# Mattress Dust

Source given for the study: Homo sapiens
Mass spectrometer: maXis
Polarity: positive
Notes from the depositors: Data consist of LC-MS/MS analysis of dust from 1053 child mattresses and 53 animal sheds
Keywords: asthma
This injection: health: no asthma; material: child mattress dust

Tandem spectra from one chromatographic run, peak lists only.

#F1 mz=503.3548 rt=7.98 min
mz	I(rel)
238.1251	46
503.3552	999

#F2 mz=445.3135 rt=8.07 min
mz	I(rel)
142.9384	160
363.2490	78
364.2482	38
443.2047	572
445.3131	999

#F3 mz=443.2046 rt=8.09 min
mz	I(rel)
142.9375	191
363.2437	73
401.1735	52
437.1908	40
443.2036	999

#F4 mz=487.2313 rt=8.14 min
mz	I(rel)
142.9389	103
365.1464	69
367.2791	72
368.2852	40
383.1556	75
401.1748	45
407.2723	50
408.2777	43
419.1763	145
420.1756	33
437.1852	51
487.2301	999

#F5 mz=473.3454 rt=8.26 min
mz	I(rel)
113.9627	58
115.9657	52
181.0512	41
195.9164	38
470.3448	279
471.3472	155
473.3433	999

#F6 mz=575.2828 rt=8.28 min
mz	I(rel)
455.3347	82
456.3329	47
575.2823	999

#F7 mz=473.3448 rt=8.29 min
mz	I(rel)
115.9657	93
154.0195	36
195.9185	46
213.9336	46
351.1219	57
354.3692	38
470.3446	378
471.3480	199
473.3447	999

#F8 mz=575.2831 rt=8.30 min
mz	I(rel)
455.3324	115
456.3333	46
495.3249	41
575.2826	999

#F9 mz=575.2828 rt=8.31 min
mz	I(rel)
142.9382	30
239.0877	37
455.3336	173
456.3402	56
495.3266	57
575.2825	999

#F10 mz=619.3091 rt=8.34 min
mz	I(rel)
499.3616	90
500.3646	38
539.3500	20
619.3093	999

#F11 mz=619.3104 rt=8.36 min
mz	I(rel)
239.0847	13
265.1049	7
455.3269	10
499.3603	58
500.3606	15
539.3588	20
540.3416	7
619.3101	999

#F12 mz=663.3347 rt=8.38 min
mz	I(rel)
543.3834	41
544.3909	17
563.4100	11
663.3353	999

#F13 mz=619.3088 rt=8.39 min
mz	I(rel)
133.0850	18
239.0827	10
499.3603	86
500.3619	32
501.3594	12
539.3517	26
619.3094	999

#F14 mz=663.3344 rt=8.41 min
mz	I(rel)
543.3824	57
544.3874	25
561.3863	18
562.4031	10
563.3986	10
583.3812	15
661.3891	9
663.3353	999

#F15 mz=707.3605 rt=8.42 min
mz	I(rel)
587.4139	51
605.4203	15
606.4197	33
607.4324	44
608.4482	17
627.4126	13
707.3608	999

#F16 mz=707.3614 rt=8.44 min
mz	I(rel)
257.2470	14
587.4056	56
588.4090	20
605.4182	20
606.4236	23
607.4309	32
707.3605	999

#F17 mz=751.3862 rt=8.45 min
mz	I(rel)
649.4436	28
650.4467	32
651.4537	54
751.3849	999

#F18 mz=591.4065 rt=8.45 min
mz	I(rel)
589.3967	42
591.4053	999

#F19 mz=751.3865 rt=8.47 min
mz	I(rel)
631.4367	34
650.4470	42
651.4506	27
751.3865	999

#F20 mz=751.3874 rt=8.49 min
mz	I(rel)
650.4368	49
751.3884	999

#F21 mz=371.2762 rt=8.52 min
mz	I(rel)
310.3105	232
311.3122	63
354.3355	54
355.3394	19
371.2772	999

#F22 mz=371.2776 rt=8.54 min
mz	I(rel)
283.2682	20
310.3109	455
311.3130	80
354.3351	80
355.3365	26
371.2766	999

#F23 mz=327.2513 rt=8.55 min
mz	I(rel)
254.2476	102
282.3160	69
294.3147	59
312.3256	101
327.2495	999

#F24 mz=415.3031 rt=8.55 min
mz	I(rel)
142.9363	29
413.1916	152
415.3031	999

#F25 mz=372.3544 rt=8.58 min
mz	I(rel)
283.2632	999
284.2656	171
310.3103	568
311.3145	144
354.3366	112

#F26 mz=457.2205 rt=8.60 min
mz	I(rel)
142.9380	163
275.1094	18
337.2774	16
377.2635	63
378.2631	16
457.2206	999

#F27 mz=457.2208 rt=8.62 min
mz	I(rel)
142.9381	188
275.1091	37
377.2618	85
433.1943	34
457.2205	999

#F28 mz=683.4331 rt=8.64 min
mz	I(rel)
683.4330	999

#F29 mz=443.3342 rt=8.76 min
mz	I(rel)
442.3230	38
443.2697	42
443.3329	999

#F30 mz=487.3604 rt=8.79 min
mz	I(rel)
485.3488	54
487.3607	999

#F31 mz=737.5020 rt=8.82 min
mz	I(rel)
737.4998	999

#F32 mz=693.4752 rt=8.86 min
mz	I(rel)
133.0901	26
693.4745	999

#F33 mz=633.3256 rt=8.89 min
mz	I(rel)
513.3779	64
585.3698	56
631.4156	27
633.3267	999

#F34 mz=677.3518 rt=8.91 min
mz	I(rel)
557.4053	18
673.4321	20
673.9307	40
674.4283	45
675.4729	29
677.3539	999

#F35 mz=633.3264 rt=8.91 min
mz	I(rel)
513.3741	132
585.3738	46
633.3245	999

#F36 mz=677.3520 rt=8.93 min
mz	I(rel)
557.3938	105
673.9309	184
674.4259	138
674.4798	90
675.4718	52
677.3502	999

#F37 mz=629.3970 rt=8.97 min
mz	I(rel)
133.0866	49
166.0924	70
177.1146	44
333.1899	48
627.3887	39
629.3962	999

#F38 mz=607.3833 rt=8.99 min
mz	I(rel)
133.0870	87
144.0772	69
166.0900	58
377.2165	30
399.2702	42
604.3709	35
605.4188	595
607.3843	999

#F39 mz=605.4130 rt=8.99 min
mz	I(rel)
133.0863	999
144.0761	662
177.1126	891
221.1375	576
289.1606	487
333.1879	670
377.2108	445

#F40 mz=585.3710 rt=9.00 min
mz	I(rel)
133.0853	17
144.0757	45
166.0901	36
177.1117	41
188.0997	29
221.1396	21
289.1600	22
331.1784	28
375.1992	20
377.2155	31
583.3709	16
585.3709	999

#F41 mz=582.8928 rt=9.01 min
mz	I(rel)
133.0856	999
144.0771	491
166.0923	441
177.1117	502
188.1056	353
221.1338	225
289.1688	269
333.1845	369
377.2134	443
419.2255	210
463.2510	315
525.2858	308

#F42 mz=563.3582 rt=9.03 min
mz	I(rel)
133.0859	28
144.0755	56
166.0881	25
177.1104	18
188.1015	16
221.1372	11
289.1629	18
333.1882	20
334.1884	14
375.1897	21
377.2179	28
427.2125	21
435.2054	15
560.3452	15
560.8541	11
561.3946	164
563.3573	999

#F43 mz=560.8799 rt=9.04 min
mz	I(rel)
102.0647	237
117.0882	200
124.0806	265
133.0866	878
144.0761	534
166.0891	463
177.1127	827
178.1178	198
188.1044	469
221.1374	280
333.1909	999
375.1957	310
377.2148	385
419.2255	217
421.2374	260
465.2632	288

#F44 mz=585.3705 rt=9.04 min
mz	I(rel)
133.0884	54
144.0741	55
289.1667	52
377.2096	71
585.3712	999

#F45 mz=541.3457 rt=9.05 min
mz	I(rel)
133.0850	45
144.0776	38
166.0883	22
177.1120	41
221.1445	12
289.1630	15
333.1883	34
334.1919	11
375.2036	13
377.2132	26
385.2536	13
419.2249	14
421.2462	10
429.2835	10
463.2465	10
525.2837	11
538.8386	19
541.3453	999

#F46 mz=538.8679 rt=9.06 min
mz	I(rel)
89.0597	117
133.0867	999
144.0780	804
166.0884	265
177.1128	547
188.1019	155
210.1165	133
221.1420	147
283.2643	137
333.1882	408
377.2139	353
413.2928	175
419.2286	189
421.2380	192
443.2963	119
508.2901	175

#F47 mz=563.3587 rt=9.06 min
mz	I(rel)
133.0864	54
177.1148	67
282.2807	111
427.2094	88
561.3968	270
563.3596	999

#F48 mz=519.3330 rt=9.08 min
mz	I(rel)
117.0914	11
133.0866	47
144.0782	60
162.9909	10
166.0900	22
177.1110	32
221.1390	12
289.1654	22
333.1910	40
375.2121	17
377.2127	21
399.2709	14
413.2887	12
437.2363	11
516.3171	22
516.8282	24
517.3710	74
519.3324	999

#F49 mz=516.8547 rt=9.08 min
mz	I(rel)
102.0679	167
133.0865	873
144.0770	984
166.0931	448
177.1127	999
188.1030	400
221.1400	320
265.1650	145
289.1627	273
331.1735	237
333.1894	524
334.1978	157
377.2169	357
378.2166	139
385.2539	153
419.2254	155
463.2557	205
481.2614	205

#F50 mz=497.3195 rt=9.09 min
mz	I(rel)
133.0852	33
144.0783	25
166.0907	15
177.1124	32
178.1190	11
188.1059	18
221.1432	10
289.1634	11
333.1893	26
334.1942	8
375.1932	13
377.2140	28
427.2095	10
481.2597	10
494.3090	28
494.8081	20
495.3072	13
497.3197	999

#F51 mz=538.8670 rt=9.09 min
mz	I(rel)
133.0850	626
144.0767	999
177.1138	487
377.2127	292
525.2885	353

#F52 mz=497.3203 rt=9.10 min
mz	I(rel)
133.0845	32
144.0753	41
166.0928	15
177.1138	48
221.1378	16
289.1634	20
333.1887	43
375.2045	12
377.2145	39
378.2204	15
421.2403	13
427.2177	13
479.2272	12
481.2619	19
494.3055	32
494.8113	21
495.3034	12
497.3198	999

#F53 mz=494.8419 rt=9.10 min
mz	I(rel)
133.0859	959
134.0876	268
144.0774	578
166.0925	302
177.1129	783
188.1033	193
221.1403	304
265.1660	176
289.1616	319
309.1952	184
333.1904	999
375.1935	207
377.2118	894
419.2262	197
421.2385	326
427.2089	396
463.2591	269
481.2585	260

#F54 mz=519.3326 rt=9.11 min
mz	I(rel)
133.0859	28
144.0765	22
162.9906	44
166.0882	32
177.1117	30
181.0004	28
188.1064	32
221.1376	20
282.2810	54
333.1932	34
359.2082	26
375.2034	20
377.2179	26
439.1693	20
516.8229	43
517.3199	20
517.3696	125
519.3323	999

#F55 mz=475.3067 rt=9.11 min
mz	I(rel)
102.0662	17
133.0863	51
144.0773	43
166.0867	22
177.1128	37
282.2773	17
289.1617	24
331.1806	21
333.1910	32
357.2079	17
375.2025	17
377.2162	20
421.2359	21
437.2364	20
472.2999	23
472.7955	32
473.3441	167
475.3061	999

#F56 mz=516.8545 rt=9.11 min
mz	I(rel)
133.0850	885
144.0762	514
166.0930	300
177.1112	735
282.2806	999
333.1840	367
375.2163	304
377.2181	353
481.2716	273

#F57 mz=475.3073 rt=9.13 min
mz	I(rel)
133.0864	46
144.0767	34
166.0903	19
177.1116	31
277.0948	15
282.2804	64
289.1611	16
290.1649	14
333.1904	44
375.2020	18
377.2143	30
419.2227	14
437.2322	20
438.2378	13
472.2964	48
472.7970	35
473.3444	106
475.3062	999

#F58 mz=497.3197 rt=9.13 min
mz	I(rel)
133.0850	42
144.0811	32
166.0946	26
177.1146	70
221.1375	29
289.1649	34
377.2160	30
378.2276	31
419.2239	32
421.2391	29
427.2100	35
494.8101	82
497.3176	999

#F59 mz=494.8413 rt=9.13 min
mz	I(rel)
133.0859	999
144.0762	582
146.0898	204
177.1130	637
188.1064	246
221.1400	271
251.0825	202
282.2831	275
289.1707	299
331.1697	207
375.2005	204
377.2133	473
461.2779	202
481.2580	240

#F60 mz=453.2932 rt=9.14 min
mz	I(rel)
133.0852	45
144.0781	15
166.0885	17
177.1082	25
217.1005	17
221.1391	17
289.1579	14
369.2990	19
370.2982	23
371.3019	15
377.2139	19
378.2244	15
421.2282	19
437.2322	15
450.2829	36
450.7805	21
451.2911	15
453.2930	999
